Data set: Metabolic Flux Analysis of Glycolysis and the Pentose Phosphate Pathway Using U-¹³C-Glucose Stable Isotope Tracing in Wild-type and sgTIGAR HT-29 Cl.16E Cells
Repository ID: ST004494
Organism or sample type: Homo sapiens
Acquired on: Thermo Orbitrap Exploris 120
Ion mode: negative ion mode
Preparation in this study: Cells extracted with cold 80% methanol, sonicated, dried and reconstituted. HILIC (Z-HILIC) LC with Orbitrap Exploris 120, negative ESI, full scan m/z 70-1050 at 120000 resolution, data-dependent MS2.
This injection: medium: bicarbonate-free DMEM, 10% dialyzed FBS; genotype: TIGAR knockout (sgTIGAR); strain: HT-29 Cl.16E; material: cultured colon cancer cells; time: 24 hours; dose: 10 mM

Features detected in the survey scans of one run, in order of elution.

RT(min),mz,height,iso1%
0.39,301.3246,8.1e5,-
0.39,395.2438,6.7e5,-
0.39,842.5918,6.6e5,-
0.39,472.0561,6.2e5,-
0.39,266.1474,6.2e5,-
0.39,486.0693,4.6e5,-
0.39,75.9219,4.5e5,-
0.39,840.5759,4.1e5,-
0.39,695.3117,3.7e5,-
0.39,711.3059,3.6e5,-
0.39,860.6602,3.5e5,-
0.39,267.2330,1.9e6,-
0.39,271.2866,1.8e6,-
0.39,200.0120,1.6e6,-
0.39,201.0710,1.5e6,22
0.39,267.2732,1.5e6,-
0.39,184.9842,1.2e6,-
0.39,830.6243,1.1e6,-
0.39,134.8947,9.4e5,-
0.39,166.0510,8.2e5,-
0.39,862.6673,6.7e5,-
0.39,863.6705,6.4e5,-
0.39,269.2710,6.0e5,-
0.39,679.2806,5.9e5,-
0.39,341.2696,4.6e5,-
0.39,224.0316,4.3e5,-
0.39,347.1510,3.4e5,-
0.39,323.1688,3.3e5,-
0.40,817.5799,1.8e6,-
0.40,820.5896,1.8e6,52
0.40,831.6269,1.4e6,-
0.40,298.1563,1.4e6,-
0.40,91.0302,1.0e6,-
0.40,794.5738,9.8e5,-
0.40,158.0611,8.3e5,-
0.40,267.2642,7.6e5,-
0.40,828.6151,7.5e5,-
0.40,825.6778,5.7e5,-
0.40,533.4551,5.3e5,-
0.40,845.6739,4.0e5,-
0.40,779.5545,3.2e5,-
0.40,266.2698,2.6e5,-
0.40,193.0870,2.6e5,-
0.40,833.6333,2.1e6,55
0.40,269.2799,2.0e6,26
0.40,844.6077,1.8e6,69
0.40,806.6130,1.5e6,-
0.40,818.5914,1.5e6,-
0.40,299.2017,1.3e6,-
0.40,747.5164,8.8e5,-
0.40,723.5148,7.3e5,-
0.40,848.6206,7.0e5,76
0.40,818.6518,5.9e5,-
0.40,851.6950,5.6e5,-
0.40,653.2652,5.5e5,-
0.40,815.6398,5.0e5,-
0.40,381.1343,4.9e5,-
0.40,268.2766,4.9e5,-
0.40,861.6630,4.4e5,-
0.40,848.6838,3.6e5,-
0.40,309.1531,3.0e5,-
0.40,788.5812,2.3e5,-
0.40,832.6295,1.3e6,-
0.40,837.6509,1.0e6,-
0.40,791.6277,8.0e5,64
0.40,829.6198,7.0e5,-
0.40,309.2047,6.8e5,-
0.40,112.9856,5.7e5,-
0.40,268.2363,5.2e5,-
0.40,830.5922,4.6e5,-
0.40,850.5961,3.5e5,-
0.40,811.6298,2.9e5,-
0.40,266.2608,2.9e5,-
0.40,251.2017,2.8e5,-
0.40,761.5633,2.6e5,-
0.40,325.2749,2.5e5,-
0.41,805.6074,1.8e6,-
0.41,354.2471,1.2e6,35
0.41,776.5796,1.2e6,-
0.41,821.5944,9.4e5,-
0.41,239.2419,7.5e5,-
0.41,820.6596,7.4e5,-
0.41,277.2173,6.7e5,-
0.41,775.5715,6.6e5,-
0.41,241.2487,6.3e5,-
0.41,152.0353,6.2e5,-
0.41,422.3275,5.9e5,-
0.41,238.0721,5.4e5,-
0.41,790.6235,4.1e5,-
0.41,445.1867,3.5e5,-
0.41,283.2279,3.2e5,-
0.41,787.6140,2.5e5,-
0.41,806.5770,2.3e5,-
0.41,835.6400,2.0e6,41
0.41,370.2784,1.9e6,27
0.41,802.5973,1.6e6,-
0.41,779.5865,1.6e6,26
0.41,803.5989,1.5e6,-
0.41,356.2628,1.5e6,33
0.41,821.6638,1.3e6,49
0.41,357.1496,1.3e6,29
0.41,777.5806,1.3e6,53
0.41,748.5277,1.1e6,49
0.41,722.5143,1.0e6,-
0.41,774.5673,7.8e5,-
0.41,817.6476,7.2e5,-
0.41,299.1491,7.1e5,-
0.41,849.6874,6.3e5,-
0.41,801.5911,5.2e5,-
0.41,800.5844,4.9e5,-
0.41,763.5705,4.9e5,76
0.41,149.0608,4.5e5,-
0.41,239.2017,4.0e5,-
0.41,763.5321,4.0e5,-
0.41,772.5285,3.9e5,-
0.41,751.5404,3.1e5,-
0.41,317.2123,3.0e5,-
0.41,474.2334,2.6e5,-
0.41,688.4921,2.3e5,-
0.41,257.1395,2.1e5,-
0.42,213.1860,1.8e6,-
0.42,746.5133,1.7e6,-
0.42,788.5446,1.4e6,43
0.42,793.5710,1.4e6,-
0.42,217.9764,8.5e5,-
0.42,762.5076,7.0e5,57
0.42,742.5392,6.6e5,25
0.42,764.5228,6.5e5,-
0.42,349.1445,6.2e5,-
0.42,764.5444,4.1e5,-
0.42,283.1104,4.0e5,-
0.42,795.5767,4.0e5,-
0.42,788.5235,3.8e5,-
0.42,237.2263,3.8e5,-
0.42,740.5232,3.7e5,-
0.42,298.1296,3.7e5,-
0.42,748.5502,3.6e5,69
0.42,827.6137,3.4e5,-
0.42,239.2330,3.2e5,-
0.42,762.5663,3.2e5,-
0.42,232.9754,3.0e5,-
0.42,672.4978,2.9e5,-
0.42,788.6168,2.5e5,-
0.42,345.2435,2.2e5,-
0.42,373.1445,2.0e5,-
0.42,342.2471,2.0e6,25
0.42,299.2592,1.5e6,26
0.42,804.6064,1.3e6,-
0.42,225.1860,9.3e5,-
0.42,714.5079,5.7e5,69
0.42,319.2279,4.9e5,-
0.42,234.9837,4.8e5,-
0.42,847.6799,4.5e5,-
0.42,343.2816,4.4e5,-
0.42,138.0197,3.2e5,-
0.42,813.6301,3.1e5,-
0.42,341.2752,3.1e5,-
0.42,321.2436,2.7e5,-
0.42,767.5902,2.6e5,-
0.42,737.5546,2.4e5,-
0.42,738.5079,2.2e5,-
0.43,195.1391,1.7e6,-
0.43,239.1289,1.2e6,18
0.43,819.6546,1.1e6,-
0.43,295.2280,9.5e5,26
0.43,135.0452,8.0e5,-
0.43,793.6357,7.7e5,35
0.43,789.6205,6.0e5,-
0.43,766.5417,5.1e5,43
0.43,237.2352,3.9e5,-
0.43,362.2912,3.4e5,-
0.43,207.1391,3.3e5,-
0.43,736.4924,3.0e5,-
0.43,223.1340,3.0e5,-
0.43,339.1813,2.9e5,-
0.43,339.2685,2.8e5,-
0.43,739.5608,2.7e5,-
0.43,343.2276,2.7e5,-
0.43,197.0204,2.3e5,-
0.43,311.1501,2.0e5,-
0.43,144.0455,7.9e5,-
0.43,762.5292,7.6e5,-
0.43,151.0401,5.7e5,-
0.43,277.1809,3.8e5,-
0.43,314.2160,3.7e5,-
0.43,765.5415,3.4e5,-
0.43,293.2122,3.2e5,-
0.43,537.3647,2.2e5,-
0.43,859.6572,2.2e5,-
0.43,843.6667,2.1e5,-
0.44,121.0295,1.8e6,-
0.44,168.9894,1.2e6,-
0.44,224.0565,1.0e6,-
0.44,209.2039,3.2e5,-
0.44,281.1734,2.7e5,-
0.44,248.9733,2.5e5,-
0.44,209.0853,2.5e5,-
0.44,285.2436,2.4e5,-
0.44,94.0047,3.4e5,-
0.44,255.1967,3.0e5,-
